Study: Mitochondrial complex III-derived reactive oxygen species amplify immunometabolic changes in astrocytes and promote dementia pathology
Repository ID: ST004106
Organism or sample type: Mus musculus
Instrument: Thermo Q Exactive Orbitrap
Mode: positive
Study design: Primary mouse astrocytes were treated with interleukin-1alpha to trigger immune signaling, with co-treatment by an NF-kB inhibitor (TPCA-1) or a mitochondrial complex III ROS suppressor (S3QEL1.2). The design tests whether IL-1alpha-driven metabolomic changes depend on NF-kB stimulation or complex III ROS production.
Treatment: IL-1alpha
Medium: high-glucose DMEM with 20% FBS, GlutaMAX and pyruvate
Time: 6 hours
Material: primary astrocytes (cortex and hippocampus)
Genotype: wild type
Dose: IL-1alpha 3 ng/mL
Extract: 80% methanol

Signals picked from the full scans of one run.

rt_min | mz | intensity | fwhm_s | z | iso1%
9.77 | 599.201 | 5.6e4 | 9 | - | -
9.79 | 568.684 | 3.9e5 | 12 | 1 | 28
9.79 | 586.172 | 3.8e5 | 6 | 2 | 62
9.79 | 555.174 | 3.7e5 | 6 | - | -
9.79 | 830.260 | 2.9e5 | 7 | - | -
9.79 | 573.157 | 2.3e5 | 7 | - | -
9.79 | 98.983 | 1.5e5 | 6 | - | -
9.79 | 277.083 | 1.5e5 | 7 | - | -
9.79 | 684.726 | 1.4e5 | 8 | - | -
9.80 | 696.733 | 3.7e5 | 9 | 2 | 84
9.80 | 258.083 | 3.1e5 | 16 | - | -
9.80 | 526.164 | 2.8e5 | 11 | - | -
9.80 | 358.791 | 2.6e5 | 13 | 3 | 56
9.80 | 620.722 | 2.4e5 | 8 | - | -
9.80 | 668.238 | 1.7e5 | 8 | - | -
9.80 | 283.110 | 1.2e5 | 12 | - | -
9.80 | 449.628 | 6.5e4 | 11 | - | -
9.82 | 361.209 | 4.1e5 | 13 | - | -
9.82 | 444.491 | 3.6e5 | 8 | - | -
9.82 | 207.081 | 2.6e5 | 6 | - | -
9.82 | 446.158 | 2.3e5 | 11 | - | -
9.82 | 210.100 | 1.9e5 | 7 | - | -
9.82 | 683.727 | 1.9e5 | 9 | - | -
9.82 | 71.072 | 1.7e5 | 9 | - | -
9.82 | 714.724 | 1.6e5 | 13 | - | -
9.82 | 658.742 | 1.6e5 | 11 | 2 | 104
9.82 | 810.269 | 1.5e5 | 9 | - | -
9.82 | 131.547 | 1.4e5 | 11 | - | -
9.82 | 72.860 | 7.7e4 | 7 | - | -
9.82 | 88.253 | 6.9e4 | 7 | - | -
9.84 | 537.697 | 2.8e5 | 13 | - | -
9.84 | 854.304 | 2.6e5 | 11 | 1 | 54
9.84 | 72.804 | 2.5e5 | 9 | - | -
9.84 | 72.747 | 2.4e5 | 9 | - | -
9.84 | 530.190 | 2.3e5 | 13 | - | -
9.84 | 603.218 | 2.2e5 | 8 | - | -
9.84 | 555.676 | 1.8e5 | 8 | - | -
9.84 | 922.845 | 1.7e5 | 5 | - | -
9.84 | 72.803 | 1.1e5 | 8 | - | -
9.84 | 720.283 | 6.7e4 | 7 | - | -
9.84 | 89.270 | 6.3e4 | 8 | - | -
9.86 | 620.221 | 4.5e5 | 13 | - | -
9.86 | 772.313 | 3.5e5 | 7 | - | -
9.86 | 911.850 | 3.3e5 | 6 | 2 | 67
9.86 | 358.456 | 3.0e5 | 16 | - | -
9.86 | 794.797 | 2.9e5 | 7 | - | -
9.86 | 825.283 | 1.8e5 | 6 | 2 | 104
9.86 | 731.271 | 1.4e5 | 8 | - | -
9.86 | 469.197 | 1.4e5 | 8 | - | -
9.86 | 534.185 | 1.4e5 | 9 | - | -
9.86 | 296.056 | 9.2e4 | 12 | - | -
9.86 | 91.806 | 4.1e4 | 9 | - | -
9.88 | 646.281 | 3.7e5 | 11 | - | -
9.88 | 486.220 | 2.4e5 | 11 | - | -
9.88 | 475.169 | 1.9e5 | 13 | - | -
9.88 | 399.648 | 1.8e5 | 14 | - | -
9.88 | 715.226 | 1.6e5 | 6 | - | -
9.90 | 925.343 | 4.0e5 | 11 | 1 | 49
9.90 | 602.717 | 3.6e5 | 12 | - | -
9.90 | 258.075 | 2.7e5 | 14 | - | -
9.90 | 591.731 | 2.5e5 | 7 | - | -
9.90 | 100.563 | 1.2e5 | 9 | - | -
9.94 | 913.342 | 4.3e5 | 7 | 1 | 51
9.94 | 132.086 | 3.1e5 | 15 | - | -
9.94 | 281.078 | 2.7e5 | 11 | - | -
9.94 | 528.716 | 2.4e5 | 5 | - | -
9.94 | 475.165 | 2.4e5 | 8 | - | -
9.94 | 474.667 | 2.2e5 | 11 | - | -
9.94 | 115.050 | 1.6e5 | 15 | - | -
9.94 | 191.102 | 1.6e5 | 7 | - | -
9.94 | 465.698 | 1.5e5 | 4 | - | -
9.94 | 301.590 | 1.4e5 | 7 | - | -
9.96 | 247.166 | 3.5e5 | 80 | - | -
9.96 | 345.621 | 2.8e5 | 5 | - | -
9.96 | 285.127 | 2.6e5 | 8 | - | -
9.96 | 614.721 | 2.3e5 | 5 | 2 | 85
9.96 | 949.352 | 1.7e5 | 7 | 1 | 40
9.96 | 787.307 | 1.7e5 | 5 | - | -
9.96 | 290.103 | 1.6e5 | 11 | - | -
9.96 | 125.025 | 5.5e4 | 26 | - | -
9.98 | 530.207 | 3.9e5 | 7 | 1 | 29
9.98 | 405.208 | 3.2e5 | 15 | - | -
9.98 | 202.180 | 2.8e5 | 84 | - | -
9.98 | 300.592 | 2.7e5 | 9 | - | -
9.98 | 190.129 | 2.6e5 | 9 | - | -
9.98 | 270.595 | 2.3e5 | 13 | - | -
9.98 | 87.079 | 1.4e5 | 9 | - | -
9.98 | 528.687 | 1.3e5 | 5 | - | -
9.98 | 916.338 | 5.3e4 | 6 | - | -
10.00 | 345.612 | 3.7e5 | 8 | 1 | 12
10.00 | 410.130 | 2.1e5 | 19 | - | -
10.00 | 399.637 | 1.9e5 | 7 | - | -
10.00 | 411.146 | 1.8e5 | 21 | - | -
10.00 | 343.164 | 1.7e5 | 8 | - | -
10.00 | 177.074 | 1.7e5 | 9 | - | -
10.00 | 410.623 | 1.6e5 | 6 | - | -
10.00 | 329.067 | 1.6e5 | 6 | - | -
10.00 | 79.029 | 1.6e5 | 29 | - | -
10.00 | 405.143 | 1.4e5 | 6 | - | -
10.00 | 283.099 | 1.4e5 | 6 | - | -
10.00 | 280.586 | 1.4e5 | 6 | - | -
10.00 | 529.184 | 1.3e5 | 7 | - | -
10.00 | 120.058 | 1.1e5 | 9 | - | -
10.00 | 195.085 | 8.9e4 | 5 | - | -
10.00 | 355.110 | 5.1e4 | 8 | - | -
10.02 | 566.217 | 4.5e5 | 8 | 1 | 28
10.02 | 170.032 | 4.3e5 | 11 | - | -
10.02 | 576.188 | 3.9e5 | 7 | - | -
10.02 | 350.599 | 3.8e5 | 7 | 2 | 40
10.02 | 540.177 | 3.7e5 | 8 | - | -
10.02 | 271.584 | 3.6e5 | 11 | - | -
10.02 | 598.214 | 3.4e5 | 8 | 2 | 55
10.02 | 423.148 | 2.2e5 | 7 | - | -
10.02 | 648.204 | 2.1e5 | 8 | - | -
10.02 | 470.159 | 2.0e5 | 11 | - | -
10.02 | 545.694 | 1.8e5 | 5 | - | -
10.02 | 72.055 | 1.4e5 | 12 | - | -
10.04 | 469.663 | 3.4e5 | 9 | - | -
10.04 | 330.114 | 3.1e5 | 7 | 1 | 33
10.04 | 82.052 | 2.1e5 | 4 | - | -
10.04 | 579.200 | 1.9e5 | 8 | - | -
10.04 | 612.198 | 1.7e5 | 7 | - | -
10.04 | 233.063 | 1.6e5 | 5 | - | -
10.04 | 497.113 | 1.1e5 | 8 | - | -
10.04 | 464.139 | 4.9e4 | 6 | - | -
10.04 | 98.060 | 4.0e4 | 18 | - | -
10.06 | 230.095 | 3.6e5 | 13 | - | -
10.06 | 235.079 | 3.3e5 | 19 | - | -
10.06 | 125.071 | 3.0e5 | 454 | - | -
10.06 | 400.637 | 3.0e5 | 7 | 2 | 68
10.06 | 518.195 | 2.5e5 | 11 | 1 | 38
10.06 | 288.591 | 2.0e5 | 9 | - | -
10.06 | 124.039 | 2.0e5 | 25 | - | -
10.06 | 201.071 | 1.6e5 | 14 | - | -
10.06 | 461.657 | 1.6e5 | 5 | 2 | 59
10.06 | 460.157 | 1.5e5 | 8 | - | -
10.06 | 86.096 | 1.4e5 | 19 | - | -
10.06 | 484.115 | 1.0e5 | 9 | - | -
10.06 | 132.062 | 9.9e4 | 13 | - | -
10.08 | 252.077 | 4.3e5 | 12 | - | -
10.08 | 130.069 | 2.2e5 | 11 | - | -
10.08 | 659.239 | 2.0e5 | 9 | - | -
10.08 | 306.596 | 1.7e5 | 11 | - | -
10.08 | 435.649 | 1.6e5 | 8 | - | -
10.08 | 341.608 | 1.3e5 | 11 | - | -
10.08 | 278.071 | 1.2e5 | 12 | - | -
10.08 | 403.122 | 1.1e5 | 8 | - | -
10.08 | 319.574 | 1.1e5 | 7 | - | -
10.08 | 204.097 | 9.3e4 | 7 | - | -
10.10 | 164.091 | 2.9e5 | 13 | - | -
10.10 | 143.081 | 2.3e5 | 9 | - | -
10.10 | 521.176 | 2.1e5 | 8 | - | -
10.10 | 359.069 | 2.1e5 | 12 | - | -
10.10 | 330.123 | 2.0e5 | 9 | 2 | 52
10.10 | 262.128 | 1.8e5 | 9 | - | -
10.10 | 391.135 | 1.7e5 | 7 | 2 | 63
10.10 | 111.068 | 1.5e5 | 6 | - | -
10.10 | 355.096 | 1.5e5 | 11 | - | -
10.10 | 781.295 | 1.4e5 | 7 | - | -
10.10 | 218.113 | 1.4e5 | 9 | - | -
10.10 | 228.082 | 1.3e5 | 14 | - | -
10.10 | 462.140 | 1.3e5 | 9 | - | -
10.10 | 226.072 | 9.9e4 | 9 | - | -
10.10 | 90.050 | 8.1e4 | 12 | - | -
10.10 | 317.588 | 5.0e4 | 8 | - | -
10.12 | 202.056 | 4.4e5 | 19 | - | -
10.12 | 217.067 | 2.7e5 | 12 | - | -
10.12 | 488.177 | 2.6e5 | 12 | - | -
10.12 | 471.150 | 2.3e5 | 7 | - | -
10.12 | 344.090 | 2.3e5 | 9 | - | -
10.12 | 331.614 | 2.2e5 | 8 | - | -
10.12 | 402.629 | 2.2e5 | 11 | - | -
10.12 | 662.220 | 2.1e5 | 9 | 1 | 62
10.12 | 362.154 | 2.0e5 | 9 | - | -
10.12 | 243.082 | 1.9e5 | 16 | - | -
10.12 | 91.052 | 1.6e5 | 14 | - | -
10.12 | 332.115 | 1.6e5 | 7 | - | -
10.12 | 530.684 | 1.6e5 | 8 | - | -
10.12 | 532.175 | 1.5e5 | 6 | - | -
10.12 | 179.092 | 1.5e5 | 19 | - | -
10.12 | 164.067 | 1.3e5 | 21 | - | -
10.12 | 420.130 | 1.2e5 | 5 | - | -
10.12 | 248.572 | 1.1e5 | 12 | - | -
10.12 | 533.176 | 1.1e5 | 6 | - | -
10.12 | 140.068 | 1.1e5 | 15 | - | -
10.12 | 463.138 | 1.0e5 | 6 | - | -
10.12 | 487.180 | 8.6e4 | 6 | - | -
10.12 | 582.182 | 4.4e4 | 7 | - | -
10.14 | 82.052 | 4.4e5 | 13 | - | -
10.14 | 121.062 | 3.6e5 | 13 | - | -
10.14 | 213.071 | 3.1e5 | 15 | - | -
10.14 | 341.107 | 2.9e5 | 13 | - | -
10.14 | 418.121 | 2.6e5 | 11 | - | -
10.14 | 260.123 | 2.5e5 | 12 | - | -
10.14 | 367.065 | 2.3e5 | 13 | - | -
10.14 | 272.017 | 2.1e5 | 17 | - | -
10.14 | 272.085 | 1.9e5 | 9 | - | -
10.14 | 332.605 | 1.7e5 | 9 | - | -
10.14 | 384.109 | 1.5e5 | 11 | - | -
10.14 | 297.104 | 1.5e5 | 8 | - | -
10.14 | 97.076 | 1.3e5 | 19 | - | -
10.14 | 467.141 | 1.3e5 | 13 | - | -
10.14 | 75.063 | 1.2e5 | 8 | - | -
10.14 | 218.149 | 1.1e5 | 11 | - | -
10.14 | 500.111 | 1.1e5 | 13 | - | -
10.14 | 401.635 | 1.1e5 | 6 | - | -
10.14 | 272.108 | 1.1e5 | 14 | - | -
10.14 | 201.054 | 9.1e4 | 11 | - | -
10.14 | 263.090 | 8.4e4 | 11 | - | -
10.14 | 213.142 | 5.2e4 | 21 | - | -
10.14 | 193.081 | 4.6e4 | 7 | - | -
10.16 | 322.097 | 4.4e5 | 19 | 1 | 22
10.16 | 170.092 | 3.8e5 | 25 | - | -
10.16 | 147.112 | 3.6e5 | 17 | - | -
10.16 | 383.115 | 2.6e5 | 13 | - | -
10.16 | 111.055 | 2.3e5 | 22 | - | -
10.16 | 219.026 | 1.7e5 | 13 | - | -
10.16 | 302.119 | 1.2e5 | 11 | - | -
10.16 | 139.050 | 1.2e5 | 19 | - | -
10.16 | 115.086 | 1.1e5 | 27 | - | -
10.16 | 424.129 | 1.1e5 | 11 | - | -
10.16 | 158.029 | 1.0e5 | 9 | - | -
10.16 | 142.047 | 4.6e4 | 7 | - | -
10.18 | 90.058 | 3.1e5 | 9 | - | -
10.18 | 112.087 | 2.5e5 | 19 | - | -
10.18 | 336.097 | 2.2e5 | 13 | - | -
10.18 | 389.047 | 1.7e5 | 11 | - | -
10.18 | 238.067 | 1.7e5 | 17 | - | -
10.18 | 262.076 | 1.6e5 | 15 | - | -
10.18 | 420.074 | 1.4e5 | 6 | - | -
10.18 | 137.046 | 1.2e5 | 18 | - | -
10.18 | 122.096 | 9.7e4 | 29 | - | -
10.18 | 146.081 | 9.7e4 | 25 | - | -
10.18 | 113.071 | 8.9e4 | 4 | - | -
10.18 | 90.059 | 8.5e4 | 8 | - | -
10.18 | 326.595 | 7.9e4 | 6 | - | -
10.18 | 319.085 | 7.3e4 | 13 | - | -
10.18 | 164.029 | 6.8e4 | 15 | - | -
10.20 | 177.123 | 3.5e5 | 17 | - | -
10.20 | 116.070 | 3.4e5 | 29 | - | -
10.20 | 138.066 | 2.7e5 | 18 | - | -
10.20 | 502.161 | 2.0e5 | 9 | - | -
10.20 | 269.039 | 1.8e5 | 12 | - | -
10.20 | 179.056 | 1.6e5 | 9 | - | -
10.20 | 236.072 | 1.3e5 | 18 | - | -
10.20 | 265.567 | 1.3e5 | 7 | - | -
10.20 | 760.583 | 1.2e5 | 12 | - | -
10.20 | 333.114 | 1.0e5 | 9 | - | -
10.20 | 184.108 | 9.0e4 | 13 | - | -
10.20 | 369.060 | 8.8e4 | 9 | - | -
10.20 | 128.107 | 8.7e4 | 12 | - | -
10.20 | 759.212 | 7.6e4 | 6 | - | -
10.20 | 293.083 | 7.4e4 | 7 | - | -
10.20 | 111.091 | 6.6e4 | 18 | - | -
10.22 | 406.131 | 3.8e5 | 14 | 1 | 18
10.22 | 389.098 | 3.7e5 | 9 | - | -
10.22 | 511.155 | 3.6e5 | 8 | 1 | 37
10.22 | 146.980 | 2.5e5 | 9 | - | -
10.22 | 322.106 | 1.8e5 | 8 | - | -
10.22 | 406.078 | 1.5e5 | 14 | - | -
10.22 | 216.066 | 1.3e5 | 18 | - | -
10.22 | 392.080 | 1.3e5 | 6 | - | -
10.22 | 397.109 | 1.1e5 | 8 | - | -
10.22 | 90.059 | 8.9e4 | 6 | - | -
10.22 | 207.028 | 8.6e4 | 8 | - | -
10.22 | 523.144 | 8.4e4 | 12 | - | -
10.22 | 179.037 | 8.1e4 | 7 | - | -
10.22 | 120.080 | 7.8e4 | 17 | - | -
10.22 | 123.040 | 7.4e4 | 12 | - | -
10.22 | 413.083 | 7.3e4 | 6 | - | -
10.22 | 590.196 | 7.2e4 | 5 | - | -
10.22 | 433.109 | 7.2e4 | 8 | - | -
10.22 | 263.072 | 6.9e4 | 13 | - | -
10.22 | 393.082 | 6.8e4 | 5 | - | -
10.22 | 431.117 | 6.6e4 | 5 | - | -
10.22 | 186.185 | 6.5e4 | 11 | - | -
10.22 | 323.081 | 5.6e4 | 9 | - | -
10.24 | 360.073 | 1.1e5 | 7 | - | -
10.24 | 218.045 | 9.3e4 | 9 | - | -
10.24 | 501.101 | 9.1e4 | 8 | - | -
10.24 | 152.070 | 7.2e4 | 19 | - | -
10.24 | 150.058 | 6.6e4 | 25 | - | -
10.24 | 118.082 | 6.1e4 | 9 | - | -
10.24 | 94.052 | 6.0e4 | 31 | - | -
10.24 | 140.107 | 4.6e4 | 13 | - | -
10.26 | 126.022 | 4.3e5 | 4 | - | -
10.26 | 250.050 | 3.2e5 | 19 | - | -
10.26 | 128.070 | 2.4e5 | 20 | - | -
10.26 | 309.047 | 1.9e5 | 9 | - | -
10.26 | 467.135 | 1.8e5 | 10 | - | -
10.26 | 351.068 | 1.6e5 | 15 | - | -
10.26 | 302.134 | 1.5e5 | 11 | - | -
10.26 | 579.150 | 9.3e4 | 8 | - | -
10.26 | 498.118 | 9.1e4 | 7 | - | -
10.26 | 338.992 | 9.0e4 | 6 | - | -
10.26 | 270.999 | 8.6e4 | 7 | - | -
10.26 | 383.103 | 7.3e4 | 12 | - | -
10.26 | 321.016 | 7.3e4 | 7 | - | -
10.26 | 237.196 | 5.7e4 | 7 | - | -
10.26 | 136.075 | 5.4e4 | 15 | - | -
10.26 | 140.082 | 5.3e4 | 19 | - | -
10.26 | 167.081 | 4.8e4 | 6 | - | -
10.26 | 152.081 | 4.6e4 | 6 | - | -
10.26 | 323.010 | 4.1e4 | 5 | - | -
10.28 | 350.035 | 3.9e5 | 7 | 1 | 17
10.28 | 287.065 | 3.9e5 | 10 | 1 | 15
10.28 | 282.042 | 3.6e5 | 8 | - | -
10.28 | 367.120 | 1.4e5 | 11 | - | -
10.28 | 273.036 | 1.1e5 | 8 | - | -
10.28 | 259.092 | 9.9e4 | 13 | - | -
10.28 | 481.023 | 9.7e4 | 5 | - | -
10.28 | 320.057 | 9.0e4 | 10 | - | -
10.28 | 181.028 | 9.0e4 | 15 | - | -
10.28 | 99.055 | 8.7e4 | 33 | - | -
10.28 | 163.071 | 8.1e4 | 8 | - | -
10.28 | 137.082 | 8.0e4 | 14 | - | -
10.28 | 166.107 | 7.2e4 | 8 | - | -
10.28 | 338.181 | 6.8e4 | 7 | - | -
10.28 | 158.165 | 6.7e4 | 11 | - | -
10.28 | 274.013 | 6.7e4 | 8 | - | -
10.28 | 491.062 | 6.4e4 | 7 | - | -
10.28 | 124.059 | 5.6e4 | 20 | - | -
10.28 | 118.090 | 5.3e4 | 5 | - | -
10.28 | 145.097 | 4.4e4 | 7 | - | -
10.28 | 206.102 | 3.9e4 | 8 | - | -
10.29 | 262.997 | 2.9e5 | 7 | - | -
10.29 | 307.025 | 2.0e5 | 12 | - | -
10.29 | 168.032 | 7.7e4 | 6 | - | -
10.29 | 90.091 | 7.2e4 | 17 | - | -
10.29 | 102.091 | 6.0e4 | 22 | - | -
10.29 | 206.027 | 4.2e4 | 6 | - | -
10.31 | 366.030 | 2.8e5 | 7 | - | -
10.31 | 475.050 | 1.7e5 | 5 | - | -
10.31 | 368.027 | 1.1e5 | 5 | - | -
10.31 | 495.074 | 1.0e5 | 5 | - | -
10.31 | 376.068 | 9.8e4 | 5 | - | -
10.31 | 165.113 | 8.1e4 | 14 | - | -
10.31 | 148.097 | 6.9e4 | 17 | - | -
10.31 | 306.029 | 6.9e4 | 8 | - | -
10.31 | 126.066 | 6.5e4 | 5 | - | -
10.31 | 246.181 | 6.1e4 | 7 | - | -
10.31 | 142.086 | 6.0e4 | 10 | - | -
10.31 | 112.076 | 5.3e4 | 21 | - | -
10.31 | 105.074 | 4.7e4 | 8 | - | -
10.31 | 494.078 | 4.2e4 | 5 | - | -
10.31 | 248.169 | 3.7e4 | 11 | - | -
10.33 | 171.112 | 4.2e5 | 27 | - | -
10.33 | 278.065 | 3.7e5 | 6 | - | -
10.33 | 190.107 | 3.3e5 | 12 | - | -
10.33 | 151.048 | 2.7e5 | 5 | - | -
10.33 | 230.186 | 2.6e5 | 8 | - | -
10.33 | 152.031 | 1.9e5 | 5 | - | -
10.33 | 188.004 | 1.2e5 | 7 | - | -
10.33 | 144.077 | 1.0e5 | 9 | - | -
10.33 | 267.049 | 9.2e4 | 6 | - | -
10.33 | 88.076 | 8.6e4 | 7 | - | -
10.33 | 211.012 | 7.7e4 | 6 | - | -
10.33 | 161.128 | 6.9e4 | 8 | - | -
10.33 | 151.096 | 6.8e4 | 13 | - | -
10.33 | 469.077 | 6.2e4 | 10 | - | -
10.33 | 184.180 | 6.2e4 | 5 | - | -
10.33 | 257.010 | 5.9e4 | 5 | - | -
10.33 | 151.086 | 4.0e4 | 7 | - | -
10.35 | 214.049 | 3.9e5 | 12 | - | -
10.35 | 367.149 | 3.7e5 | 11 | - | -
10.35 | 117.066 | 3.5e5 | 15 | - | -
10.35 | 330.138 | 3.2e5 | 7 | - | -
10.35 | 194.084 | 3.1e5 | 19 | - | -
10.35 | 214.090 | 2.9e5 | 6 | - | -
10.35 | 239.138 | 2.8e5 | 6 | - | -
10.35 | 298.037 | 2.7e5 | 6 | - | -
10.35 | 251.123 | 2.4e5 | 5 | - | -
10.35 | 278.992 | 2.4e5 | 4 | - | -
10.35 | 173.023 | 2.3e5 | 11 | - | -
10.35 | 151.053 | 2.3e5 | 6 | - | -
10.35 | 219.097 | 2.3e5 | 5 | - | -
10.35 | 264.107 | 2.2e5 | 7 | - | -
10.35 | 215.069 | 2.1e5 | 6 | - | -
10.35 | 111.026 | 2.0e5 | 6 | - | -
10.35 | 382.025 | 1.8e5 | 6 | - | -
10.35 | 234.097 | 1.7e5 | 8 | - | -
10.35 | 420.014 | 1.7e5 | 5 | - | -
10.35 | 111.024 | 1.6e5 | 6 | - | -
10.35 | 145.049 | 1.6e5 | 4 | - | -
10.35 | 273.018 | 1.5e5 | 5 | - | -
10.35 | 265.085 | 1.4e5 | 6 | - | -
10.35 | 308.090 | 1.2e5 | 6 | - | -
10.35 | 160.060 | 1.1e5 | 6 | - | -
10.35 | 204.086 | 1.1e5 | 8 | - | -
10.35 | 106.086 | 8.3e4 | 11 | - | -
10.37 | 366.132 | 2.5e5 | 11 | - | -
10.37 | 141.006 | 1.1e5 | 6 | - | -
10.37 | 198.965 | 9.0e4 | 5 | - | -
10.37 | 158.096 | 8.7e4 | 8 | - | -
10.37 | 127.039 | 7.2e4 | 7 | - | -
10.37 | 248.973 | 7.0e4 | 5 | - | -
10.39 | 339.047 | 2.3e5 | 13 | - | -
10.39 | 289.040 | 1.1e5 | 23 | - | -
10.39 | 557.051 | 1.0e5 | 6 | - | -
10.39 | 149.071 | 7.4e4 | 8 | - | -
